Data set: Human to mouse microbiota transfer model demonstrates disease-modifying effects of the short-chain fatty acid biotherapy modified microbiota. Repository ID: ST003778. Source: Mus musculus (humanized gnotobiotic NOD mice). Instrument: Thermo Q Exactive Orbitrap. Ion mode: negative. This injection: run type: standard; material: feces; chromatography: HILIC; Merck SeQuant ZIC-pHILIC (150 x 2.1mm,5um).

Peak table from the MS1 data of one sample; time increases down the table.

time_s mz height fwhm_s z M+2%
461 310.8775 2.2e5 45 - -
461 506.8317 2.1e5 37 - -
461 612.7959 1.5e5 35 - -
461 484.8502 1.2e5 37 - -
461 546.8231 9.1e4 37 - -
461 262.9073 8.2e4 42 - -
461 628.7698 6.2e4 37 - -
461 311.8924 4.4e4 39 - -
461 903.6237 3.3e4 31 - -
461 417.8562 3.3e4 34 - -
461 373.8846 3.0e4 35 - -
462 268.9243 1.3e5 45 - -
462 394.8505 1.1e5 39 - -
462 312.0110 8.9e4 43 - -
462 368.8702 3.2e4 27 - -
463 291.8953 8.9e4 36 - -
463 134.0472 7.3e4 19 - -
463 408.8545 6.0e4 34 - -
463 462.8682 3.4e4 33 - -
464 167.9317 6.5e4 34 - -
464 189.9428 3.8e4 59 - -
464 450.8423 3.4e4 13 - -
464 652.2453 3.0e4 26 - -
465 272.9217 1.8e5 45 - -
465 90.9713 1.8e5 60 - -
465 101.9808 1.0e5 62 - -
465 107.0363 6.1e4 5 - -
465 352.8637 5.9e4 36 - -
465 562.7969 4.7e4 34 - -
465 286.8906 3.7e4 39 - -
466 606.7827 4.1e4 32 - -
466 288.8965 3.6e4 54 - -
467 458.8293 3.0e4 35 - -
468 238.9131 4.1e4 41 - -
468 150.9888 3.5e4 14 - -
469 222.9148 1.5e5 51 - -
472 122.0247 6.1e4 19 - -
475 90.9712 1.9e5 12 - -
475 144.0665 1.2e5 18 - -
475 142.9172 4.9e4 74 - -
476 632.0137 4.5e4 13 - -
476 694.0149 4.1e4 14 - -
476 462.9801 3.1e4 7 - -
477 526.0502 5.6e4 12 - -
478 420.0861 9.0e4 25 - -
478 566.0690 7.6e4 29 - -
478 588.0517 6.8e4 15 1 -
478 672.0326 3.9e4 10 - -
478 548.0316 3.0e4 10 - -
479 290.0633 3.2e4 10 - -
480 482.0870 1.7e5 25 1 -
480 442.0674 5.9e4 12 - -
480 819.1970 5.5e4 22 1 -
480 196.9105 4.2e4 14 - -
480 246.9810 4.2e4 12 - -
480 436.0589 3.2e4 18 - -
481 317.0225 1.4e5 25 - -
481 111.0199 1.1e5 14 - -
481 404.9761 5.7e4 22 - -
481 357.0151 4.4e4 28 - -
481 312.9529 4.1e4 24 - -
481 384.0627 3.6e4 27 - -
482 339.0046 7.5e4 27 - -
482 233.0016 7.1e4 28 - -
482 227.0672 5.5e4 10 - -
482 139.0399 3.2e4 22 - -
483 233.0404 1.9e5 22 1 -
483 90.9712 1.8e5 7 - -
484 713.2340 1.2e5 18 - -
484 392.0965 7.4e4 19 - -
484 292.1924 6.0e4 42 - -
484 255.0881 4.8e4 17 - -
484 201.0769 3.9e4 44 - -
484 673.2138 3.4e4 17 - -
484 370.2340 3.4e4 20 - -
484 215.0299 3.2e4 20 - -
484 589.2326 3.1e4 9 - -
485 393.2005 1.2e5 15 1 -
485 838.4160 1.1e5 12 1 -
485 651.2334 7.4e4 18 1 -
485 180.0300 7.2e4 13 - -
485 347.3822 7.0e4 16 - -
485 185.6074 6.5e4 50 - -
485 232.1447 6.1e4 14 - -
485 386.2371 5.9e4 16 - -
485 1028.3580 5.2e4 13 1 -
485 717.4758 4.9e4 9 - -
486 171.0662 1.6e5 21 - -
486 127.0373 1.4e5 19 - -
486 89.0243 1.2e5 27 - -
486 453.3342 1.2e5 22 - -
486 944.3793 7.4e4 11 1 -
486 144.1028 5.6e4 13 - -
486 87.0542 4.9e4 17 - -
486 373.2236 4.8e4 19 - -
486 461.2863 4.8e4 12 - -
486 87.0348 3.7e4 17 - -
486 218.1032 3.5e4 25 - -
486 985.5781 3.5e4 6 - -
486 327.1817 3.0e4 10 - -
486 145.0140 3.0e4 10 - -
487 754.4334 1.7e5 9 1 20
487 211.0588 1.2e5 17 - -
487 298.1898 1.0e5 74 - -
487 149.0454 8.0e4 15 - -
487 252.1218 7.6e4 19 - -
487 922.3956 6.2e4 10 1 -
487 211.0199 5.9e4 22 - -
487 860.3955 5.0e4 11 1 -
487 714.2343 4.6e4 19 - -
487 136.0402 4.3e4 26 - -
487 623.2420 3.9e4 11 - -
488 106.0409 2.1e5 5 - -
488 398.1039 1.3e5 23 - -
488 318.1917 1.2e5 8 - -
488 567.2506 8.2e4 14 1 -
488 276.1452 7.9e4 14 - -
488 630.2538 7.9e4 17 1 -
488 298.1325 7.1e4 14 - -
488 107.0362 6.1e4 5 - -
488 545.2681 5.8e4 14 - -
488 735.2152 5.7e4 19 - -
488 389.1086 5.7e4 13 - -
488 691.2504 5.0e4 11 - -
488 91.0300 3.7e4 5 - -
488 142.0872 3.5e4 21 - -
488 184.0615 3.1e4 16 - -
488 495.3232 3.1e4 12 - -
489 797.2133 6.0e4 16 - -
489 165.0410 5.8e4 20 - -
489 288.0703 5.4e4 16 - -
489 140.0716 5.3e4 25 - -
489 124.0515 3.5e4 13 - -
490 694.7672 1.8e5 22 1 -
490 716.4737 1.3e5 17 - -
490 460.1049 1.1e5 20 - -
490 227.0237 1.0e5 16 - -
490 188.0927 7.5e4 16 - -
490 215.1162 5.2e4 16 - -
490 144.9708 3.7e4 33 - -
490 248.9736 3.5e4 44 - -
491 127.0763 7.0e4 17 - -
491 597.3861 6.6e4 78 - -
491 250.0718 6.1e4 14 - -
491 278.0986 5.7e4 16 - -
491 469.3390 5.2e4 15 - -
491 684.3697 3.9e4 10 - -
491 695.5058 3.6e4 17 - -
492 222.0411 1.3e5 7 - -
492 396.1870 9.7e4 28 - -
492 222.1579 5.7e4 14 - -
492 706.3511 5.6e4 9 1 -
492 100.9881 5.5e4 12 - -
492 298.6912 4.4e4 25 - -
492 107.0500 4.1e4 14 - -
492 517.3322 3.9e4 28 - -
492 222.0951 9.0e4 9 - -
492 559.1880 7.9e4 12 - -
492 332.1112 7.3e4 13 - -
492 790.3321 5.6e4 11 - -
492 124.0014 3.2e4 20 - -
493 222.0998 1.8e5 14 - -
494 245.0624 1.1e5 14 - -
494 537.2874 9.1e4 40 1 -
494 581.1700 8.0e4 12 1 -
494 603.1522 5.6e4 8 - -
494 497.1873 5.6e4 10 - -
494 260.0332 5.3e4 14 - -
494 94.9830 3.2e4 19 - -
495 475.2056 1.1e5 15 1 -
495 504.0680 5.5e4 15 - -
495 163.0400 5.5e4 11 - -
495 307.0552 3.5e4 13 - -
496 437.0862 1.0e5 19 1 -
496 536.2923 6.8e4 38 - -
496 467.1432 5.3e4 8 - -
496 610.0321 5.1e4 12 - -
496 665.1512 4.0e4 11 - -
496 489.1254 3.7e4 9 - -
496 511.1068 3.5e4 8 - -
497 90.9712 2.1e5 5 - -
497 222.1132 2.0e5 8 - -
497 222.0477 1.6e5 7 - -
497 222.0352 1.1e5 8 - -
497 445.1615 5.4e4 9 - -
497 133.0507 4.7e4 17 - -
497 227.1286 3.5e4 17 - -
497 266.0406 3.5e4 11 - -
498 761.4622 5.7e4 8 - -
498 674.4122 4.1e4 14 - -
498 141.0193 3.1e4 16 - -
499 455.9875 9.3e4 11 - -
499 262.0695 6.3e4 14 - -
499 285.0726 5.3e4 13 - -
499 495.9799 5.1e4 9 - -
499 422.9870 4.2e4 10 - -
499 694.0137 3.8e4 12 - -
500 372.0048 1.7e5 11 - -
500 411.9977 7.2e4 11 - -
500 222.0408 6.7e4 10 - -
500 375.4453 4.5e4 11 - -
500 324.0438 4.3e4 13 - -
500 365.9952 3.3e4 8 - -
500 672.0324 3.1e4 16 - -
500 434.0056 3.1e4 9 - -
501 477.9689 6.6e4 10 - -
501 390.0157 5.1e4 13 - -
501 222.1196 4.5e4 7 - -
501 761.4734 3.3e4 57 - -
502 561.9514 7.6e4 9 - -
502 333.4545 7.4e4 7 - -
502 383.4307 3.4e4 9 - -
502 577.9249 3.0e4 8 - -
503 428.4274 3.3e4 8 - -
504 386.4361 5.6e4 9 - -
507 122.0247 4.3e4 26 - -
507 136.0516 3.9e4 5 - -
508 485.9047 3.2e4 15 - -
509 233.9842 6.2e4 18 - -
509 356.0009 3.4e4 131 - -
510 664.3382 8.4e4 18 1 -
510 273.9768 5.4e4 15 - -
510 379.9408 3.5e4 14 - -
511 211.9942 5.2e4 15 - -
511 339.9486 4.9e4 17 - -
513 207.9450 5.4e4 50 - -
514 232.0614 9.2e4 16 - -
515 288.8974 3.0e4 25 - -
519 470.8378 4.2e4 16 - -
519 131.0713 3.9e4 31 - -
520 134.0472 8.7e4 18 - -
523 105.9359 7.8e4 224 - -
523 159.0482 4.9e4 12 - -
525 107.0362 9.8e4 9 - -
525 167.9317 7.1e4 131 - -
525 132.0566 5.4e4 13 - -
526 312.0111 8.9e4 219 - -
527 419.9131 4.3e4 12 - -
527 259.0909 3.3e4 19 - -
527 407.9038 3.3e4 13 - -
527 556.7964 3.2e4 25 - -
528 346.9347 8.0e4 12 - -
528 504.9300 6.5e4 13 - -
528 215.1287 6.2e4 13 - -
528 438.9580 5.3e4 12 - -
528 122.0692 5.3e4 12 - -
528 396.9090 4.3e4 9 - -
528 452.8989 4.1e4 16 - -
528 398.9656 3.9e4 12 - -
528 363.9247 3.3e4 14 - -
528 169.9287 3.2e4 27 - -
529 366.9306 5.2e4 15 - -
529 234.0633 4.8e4 14 - -
529 610.8942 4.8e4 12 - -
530 399.9169 5.6e4 14 - -
530 343.9266 3.9e4 12 - -
531 165.0748 4.1e4 12 - -
531 313.9097 4.0e4 36 - -
531 187.0376 3.9e4 17 - -
531 100.9736 3.7e4 28 - -
532 122.0372 1.0e5 14 - -
532 165.0286 3.7e4 10 - -
532 449.8909 3.1e4 9 - -
532 235.9535 3.1e4 43 - -
533 101.9808 1.2e5 135 - -
533 372.8786 3.3e4 31 - -
534 483.9468 5.4e4 41 - -
534 519.1883 4.5e4 19 - -
535 326.8514 3.1e4 44 - -
536 185.0819 1.5e5 17 - -
536 272.0185 3.7e4 213 - -
537 662.7618 3.2e4 42 - -
539 417.9750 6.9e4 147 - -
539 368.3836 3.3e4 12 - -
539 345.3789 3.2e4 19 - -
539 100.9784 3.0e4 23 - -
540 232.0436 6.6e4 12 - -
540 147.0863 5.3e4 14 - -
540 379.8812 3.6e4 21 - -
540 288.8976 3.4e4 30 - -
541 147.0540 9.1e4 15 - -
541 417.8563 8.9e4 41 - -
541 147.0465 7.7e4 15 - -
541 147.0820 5.8e4 12 - -
542 169.0479 8.0e4 12 - -
542 139.0070 5.8e4 270 - -
542 236.0928 3.7e4 17 - -
543 231.0486 7.0e4 13 - -
543 173.0626 5.7e4 13 - -
543 251.0402 4.9e4 14 - -
543 361.8680 3.5e4 18 - -
543 314.9002 3.0e4 43 - -
544 408.8544 1.1e5 39 - -
544 381.8705 3.1e4 39 - -
545 147.0760 6.3e4 11 - -
545 275.0129 3.3e4 13 - -
545 218.0823 3.3e4 19 - -
545 406.8697 3.0e4 39 - -
546 147.0431 4.5e4 6 - -
550 143.5583 1.0e5 18 - -
551 406.0703 3.3e4 15 - -
552 303.0073 4.5e4 15 - -
552 218.9863 3.6e4 10 - -
552 300.1068 3.3e4 10 - -
552 408.9714 3.1e4 15 - -
553 234.1347 4.6e4 12 - -
553 110.9828 3.1e4 5 - -
554 147.0310 5.6e4 22 - -
554 428.8683 5.2e4 16 - -
554 574.0352 4.0e4 15 - -
554 100.9922 3.4e4 13 - -
554 197.0432 3.3e4 13 - -
555 362.1067 2.0e5 14 1 -
555 172.1342 2.0e5 14 1 -
555 134.0472 1.4e5 16 - -
555 256.9326 7.1e4 12 - -
555 110.9625 5.6e4 8 - -
555 110.9903 5.4e4 5 - -
555 322.0881 4.9e4 15 - -
555 552.0530 3.9e4 15 - -
555 157.0118 3.7e4 12 - -
555 617.9980 3.5e4 14 - -
556 160.0978 1.5e5 14 - -
556 219.0250 5.1e4 15 - -
556 322.9042 4.7e4 13 - -
556 111.9750 4.5e4 13 - -
556 512.0341 3.7e4 20 - -
556 194.9581 3.4e4 12 - -
557 204.0876 1.1e5 13 - -
557 253.0327 1.0e5 25 - -
557 195.9532 8.8e4 14 - -
557 789.4793 7.2e4 12 1 -
557 234.9504 3.1e4 11 - -
557 701.9795 3.1e4 15 - -
558 565.3128 7.8e4 13 - -
558 468.0711 5.3e4 16 - -
558 150.9681 5.3e4 12 - -
558 468.8603 3.9e4 13 - -
558 212.0188 3.6e4 33 - -
559 204.0252 6.7e4 14 - -
559 362.8962 5.4e4 13 - -
559 302.0199 4.2e4 14 - -
559 110.9675 4.1e4 8 - -
559 142.0393 3.5e4 10 - -
559 100.9777 3.1e4 6 - -
559 252.0114 3.1e4 30 - -
560 226.0332 7.1e4 15 - -
560 309.9896 5.2e4 13 - -
560 375.9612 5.1e4 14 - -
560 191.0407 1.5e5 27 - -
560 481.9254 3.5e4 13 - -
561 415.9534 3.2e4 15 - -
562 166.0180 9.9e4 13 - -
562 269.9971 9.2e4 14 - -
563 106.0410 2.1e5 4 - -
567 208.0614 8.7e4 14 1 -
567 94.9903 4.9e4 15 - -
568 141.0015 9.1e4 15 - -
569 270.0442 1.8e5 15 - -
569 620.7825 3.8e4 10 - -
570 164.0578 9.4e4 16 - -
571 344.8540 3.9e4 129 - -
571 110.9580 3.3e4 11 - -
571 406.8697 3.3e4 11 - -
572 418.8402 3.3e4 36 - -
573 141.0557 3.5e4 18 - -
575 113.0608 5.0e4 17 - -
575 492.8327 4.2e4 41 - -
575 383.8577 3.1e4 14 - -
576 436.8444 3.1e4 72 - -
577 185.0455 3.9e4 18 - -
579 523.9390 3.0e4 68 - -
581 285.0768 8.8e4 14 - -
581 229.0617 7.5e4 27 - -
581 734.7339 5.9e4 86 - -
581 308.8838 4.1e4 14 - -
582 609.7881 4.9e4 55 - -
582 587.8013 3.9e4 21 - -
582 100.9912 3.1e4 33 - -
583 562.7960 7.0e4 88 - -
583 299.8823 4.2e4 53 - -
585 109.0406 8.0e4 4 - -
585 178.8151 4.7e4 18 - -
585 132.0566 3.5e4 9 - -
585 134.0362 3.2e4 9 - -
585 450.8157 3.1e4 48 - -
585 640.7792 5.1e4 49 - -
586 522.8054 1.2e5 143 - -
586 516.7901 4.1e4 87 - -
587 670.7567 3.7e4 46 - -
587 629.9031 3.7e4 79 - -
588 333.8866 4.4e4 32 - -
588 160.0403 3.8e4 17 - -
588 100.9988 3.0e4 6 - -
589 389.8767 7.9e4 65 - -
589 345.3792 3.3e4 17 - -
590 89.0243 1.8e5 5 - -
590 137.0243 9.0e4 18 - -
590 100.9736 4.8e4 12 - -
590 534.8199 3.3e4 50 - -
